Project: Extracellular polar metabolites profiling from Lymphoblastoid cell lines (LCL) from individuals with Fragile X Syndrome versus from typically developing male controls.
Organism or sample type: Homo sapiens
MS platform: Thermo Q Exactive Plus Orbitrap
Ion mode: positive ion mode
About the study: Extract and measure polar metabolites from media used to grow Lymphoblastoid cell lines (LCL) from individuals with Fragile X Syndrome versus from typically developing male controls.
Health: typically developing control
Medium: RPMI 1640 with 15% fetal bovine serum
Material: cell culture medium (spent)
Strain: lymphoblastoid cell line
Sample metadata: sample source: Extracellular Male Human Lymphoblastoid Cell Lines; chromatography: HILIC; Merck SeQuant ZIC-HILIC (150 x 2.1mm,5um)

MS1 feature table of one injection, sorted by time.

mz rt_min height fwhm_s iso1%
98.097 13.50 3.1e5 28 -
842.641 13.50 4.9e4 25 -
252.144 13.50 2.8e4 12 -
136.062 13.52 2.8e4 31 -
110.097 13.52 2.5e4 31 -
102.055 13.55 2.6e4 63 -
186.149 13.55 2.5e4 9 -
131.070 13.55 2.5e4 16 -
144.113 13.57 5.6e4 15 -
610.183 13.57 3.8e4 140 -
686.200 13.57 3.3e4 9 -
216.878 13.57 3.2e4 32 -
233.124 13.57 2.6e4 12 -
132.166 13.60 3.7e4 16 -
130.154 13.62 5.2e4 63 -
94.045 13.64 3.5e4 41 -
519.370 13.64 3.3e4 60 -
211.116 13.64 3.0e4 22 -
242.907 13.64 2.8e4 10 -
139.123 13.67 4.5e5 63 -
108.057 13.67 3.6e4 35 -
140.071 13.67 3.2e4 41 -
98.080 13.67 2.5e4 12 -
155.081 13.67 2.4e4 16 -
132.077 13.69 3.2e4 12 -
236.164 13.69 2.4e4 22 -
150.055 13.69 2.3e4 9 -
154.108 13.72 3.7e4 19 -
188.129 13.72 3.5e4 41 -
196.064 13.72 2.7e4 13 -
114.105 13.72 2.6e4 53 -
236.957 13.74 4.7e4 101 -
166.097 13.74 4.1e4 28 -
198.123 13.74 2.5e4 23 -
154.097 13.77 3.1e4 19 -
184.133 13.77 2.2e4 16 -
262.907 13.79 4.2e4 88 -
237.954 13.79 4.1e4 66 -
147.065 13.79 3.5e4 70 -
196.154 13.79 2.4e4 16 -
279.101 13.79 2.3e4 19 -
104.037 13.79 2.3e4 7 -
74.118 13.79 2.2e4 19 -
178.086 13.81 3.6e4 111 -
232.169 13.81 2.7e4 15 -
154.109 13.84 4.1e4 32 -
138.103 13.84 3.2e4 73 -
144.077 13.84 2.7e4 7 -
130.155 13.86 4.1e4 6 -
162.907 13.86 3.4e4 143 -
137.107 13.86 3.4e4 12 -
131.082 13.86 2.4e4 20 -
377.228 13.86 2.3e4 16 -
122.060 13.89 2.8e4 15 -
166.123 13.89 2.7e4 35 -
241.031 13.89 2.5e4 28 -
182.081 13.89 2.5e4 22 -
188.941 13.89 2.3e4 9 -
124.041 13.91 1.8e5 34 -
340.267 13.91 3.0e4 38 -
107.086 13.91 2.8e4 12 -
219.989 13.91 2.6e4 22 -
241.216 13.91 2.2e4 10 -
113.090 13.96 7.4e4 67 -
215.157 13.96 3.2e4 82 -
198.112 13.96 3.1e4 51 -
686.200 13.96 2.8e4 18 -
243.913 13.96 2.5e4 10 -
199.996 13.96 2.4e4 16 -
209.153 13.99 3.9e4 44 -
99.100 13.99 2.5e4 25 -
133.101 13.99 2.3e4 16 -
100.112 14.03 4.4e5 20 -
123.055 14.03 3.3e5 178 8
110.097 14.03 3.1e4 10 -
165.102 14.03 2.8e4 41 -
134.071 14.03 2.2e4 13 -
130.154 14.06 5.2e4 20 -
252.144 14.06 3.6e4 92 -
196.064 14.06 3.0e4 38 -
313.175 14.06 2.7e4 38 -
182.118 14.06 2.3e4 13 -
108.057 14.08 4.2e4 38 -
90.055 14.08 3.0e4 60 -
199.169 14.08 2.2e4 10 -
206.190 14.11 3.2e4 25 -
184.169 14.11 2.7e4 26 -
164.092 14.11 2.3e4 7 -
94.045 14.13 3.1e4 26 -
150.112 14.13 3.0e4 61 -
183.101 14.13 2.7e4 12 -
89.073 14.13 2.6e4 16 -
268.176 14.13 2.6e4 9 -
111.081 14.13 2.4e4 10 -
201.972 14.16 8.3e4 170 -
280.162 14.16 3.1e4 23 -
214.099 14.16 3.1e4 45 -
155.107 14.16 2.7e4 13 -
188.941 14.16 2.6e4 18 -
150.063 14.16 2.6e4 10 -
136.112 14.18 2.6e4 16 -
206.154 14.18 2.6e4 10 -
232.169 14.18 2.5e4 20 -
182.081 14.20 2.6e4 15 -
203.183 14.20 2.4e4 10 -
211.133 14.20 2.2e4 16 -
122.060 14.23 2.9e4 22 -
296.926 14.23 2.6e4 41 -
188.092 14.23 2.6e4 13 -
192.102 14.23 2.3e4 25 -
125.071 14.25 4.5e5 34 -
140.971 14.28 2.5e4 19 -
130.154 14.30 5.3e4 19 -
188.107 14.30 3.6e4 51 -
165.070 14.30 3.2e4 149 -
129.139 14.30 2.5e4 15 -
100.025 14.30 2.4e4 6 -
105.111 14.33 2.4e4 10 -
183.101 14.33 2.3e4 23 -
165.051 14.35 2.7e4 44 -
181.014 14.35 2.6e4 37 -
244.097 14.38 7.1e4 28 -
236.164 14.38 3.1e4 44 -
108.057 14.38 3.0e4 28 -
139.018 14.38 2.9e4 22 -
236.998 14.38 2.6e4 9 -
206.067 14.40 2.9e4 32 -
194.154 14.40 2.8e4 69 -
216.878 14.40 2.7e4 22 -
185.128 14.40 2.3e4 19 -
154.097 14.40 2.3e4 23 -
206.117 14.42 2.6e4 13 -
107.061 14.42 2.6e4 13 -
213.947 14.45 2.9e4 37 -
148.087 14.45 2.8e4 9 -
227.164 14.45 2.4e4 31 -
119.040 14.47 2.8e4 32 -
268.176 14.47 2.3e4 13 -
280.162 14.47 2.2e4 20 -
203.006 14.50 1.2e5 152 -
130.154 14.50 5.8e4 25 -
170.092 14.50 3.0e4 59 -
133.101 14.50 2.6e4 15 -
205.004 14.50 2.2e4 9 -
100.025 14.52 2.2e4 15 -
105.070 14.52 2.0e4 12 -
220.206 14.57 2.7e4 19 -
97.065 14.57 2.6e4 12 -
150.063 14.57 2.4e4 16 -
137.082 14.57 2.2e4 12 -
658.236 14.57 2.2e4 10 -
149.082 14.57 2.0e4 6 -
150.103 14.59 3.3e4 7 -
166.123 14.59 3.3e4 42 -
186.185 14.59 2.8e4 28 -
172.146 14.59 2.8e4 9 -
184.133 14.59 2.6e4 42 -
74.077 14.59 2.0e4 18 -
182.081 14.59 1.9e4 12 -
241.216 14.62 2.6e4 23 -
124.041 14.64 2.0e5 19 -
373.321 14.64 3.1e4 32 -
105.111 14.64 3.0e4 13 -
374.903 14.64 2.9e4 60 -
175.131 14.64 2.9e4 34 -
215.979 14.64 2.8e4 16 -
200.164 14.64 2.8e4 42 -
251.200 14.64 2.4e4 9 -
100.112 14.67 4.5e5 53 -
83.061 14.67 4.1e5 63 -
130.032 14.67 3.1e4 35 -
141.091 14.67 2.7e4 42 -
243.913 14.67 2.6e4 28 -
221.074 14.67 1.9e4 12 -
214.981 14.69 5.4e4 143 -
168.065 14.69 3.5e4 76 -
206.190 14.69 3.3e4 32 -
155.106 14.69 3.1e4 25 -
168.025 14.69 2.2e4 22 -
150.055 14.69 2.1e4 12 -
244.190 14.72 2.3e4 18 -
108.057 14.74 3.4e4 42 -
89.073 14.74 2.9e4 22 -
121.040 14.74 2.2e4 18 -
156.149 14.74 2.1e4 18 -
130.154 14.77 5.6e4 39 -
200.128 14.77 2.7e4 20 -
131.165 14.77 2.7e4 10 -
134.071 14.77 2.3e4 19 -
131.081 14.77 2.1e4 22 -
485.289 14.77 2.0e4 12 -
123.055 14.79 3.7e5 35 -
179.091 14.79 3.3e4 26 -
74.098 14.81 2.4e5 7 -
88.079 14.81 9.4e4 25 -
74.100 14.81 8.3e4 6 -
181.031 14.81 6.1e4 140 -
74.103 14.81 3.8e4 26 -
188.941 14.81 2.8e4 20 -
138.102 14.81 2.7e4 39 -
